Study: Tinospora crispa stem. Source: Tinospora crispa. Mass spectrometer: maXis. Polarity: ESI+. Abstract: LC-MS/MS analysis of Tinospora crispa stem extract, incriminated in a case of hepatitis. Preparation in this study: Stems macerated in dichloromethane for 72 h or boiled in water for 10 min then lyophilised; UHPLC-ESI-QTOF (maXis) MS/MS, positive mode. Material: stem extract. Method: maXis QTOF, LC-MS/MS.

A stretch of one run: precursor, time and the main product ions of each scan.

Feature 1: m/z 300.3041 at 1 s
	94.0732:163
	97.0991:346
	103.0741:1000
	104.0784:226
	107.0853:479
	117.0888:237
	121.1012:307
	125.0999:261
	131.9537:175
	135.1173:218

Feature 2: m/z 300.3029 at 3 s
	93.0701:1000
	95.0864:489
	97.1015:425
	103.0763:971
	107.0861:792
	109.0998:568
	111.1196:425
	117.0907:626
	118.0936:425
	149.1325:532

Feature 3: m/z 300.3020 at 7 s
	95.0860:387
	96.0884:136
	97.0652:166
	103.0753:1000
	107.0854:176
	109.0999:129
	117.0912:361
	125.0978:205
	131.1063:238
	135.1175:248

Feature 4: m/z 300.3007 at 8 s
	95.0856:307
	97.0641:263
	103.0765:1000
	108.0462:321
	117.0908:825
	133.9274:277
	135.1162:752
	164.9201:409
	208.8814:277
	284.8048:299

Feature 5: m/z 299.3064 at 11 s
	95.0845:416
	97.1024:379
	107.0850:305
	109.1019:405
	117.0911:1000
	121.0981:326
	125.0961:368
	145.1240:316
	146.1219:253
	159.1358:463

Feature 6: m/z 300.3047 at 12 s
	92.0553:317
	93.0697:386
	95.0850:862
	96.0877:379
	103.0739:883
	107.0862:386
	117.0888:752
	131.1056:393
	135.1161:1000
	264.9258:338

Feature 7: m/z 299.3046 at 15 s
	93.0685:352
	97.0637:539
	97.1018:375
	99.0807:328
	103.0767:383
	107.0840:1000
	117.0910:906
	121.1004:336
	149.1357:336
	158.9333:383

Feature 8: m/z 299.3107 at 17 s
	93.0698:449
	95.0851:354
	103.0742:685
	111.1163:575
	117.0891:701
	120.9090:504
	121.1011:1000
	125.0949:701
	135.1163:646
	233.8461:346

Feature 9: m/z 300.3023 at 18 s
	93.0709:347
	97.0655:449
	103.0754:1000
	109.1021:359
	111.0811:347
	117.0908:329
	121.1012:347
	131.1060:910
	135.1160:641
	184.9306:323

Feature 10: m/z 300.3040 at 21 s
	93.0710:200
	95.0839:200
	97.1012:321
	103.0742:413
	109.1008:208
	117.0904:1000
	121.1027:167
	131.1050:183
	135.1155:279
	171.9813:154

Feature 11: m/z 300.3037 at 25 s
	91.0547:190
	95.0826:330
	103.0744:1000
	107.0859:610
	117.0908:835
	121.1048:210
	125.0940:215
	136.1214:200
	139.1112:340
	142.0409:370

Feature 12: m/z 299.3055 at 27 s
	93.0696:253
	93.0815:192
	95.0865:432
	103.0751:1000
	105.0688:223
	110.1067:231
	117.0970:249
	125.0946:240
	131.1034:271
	149.1305:192
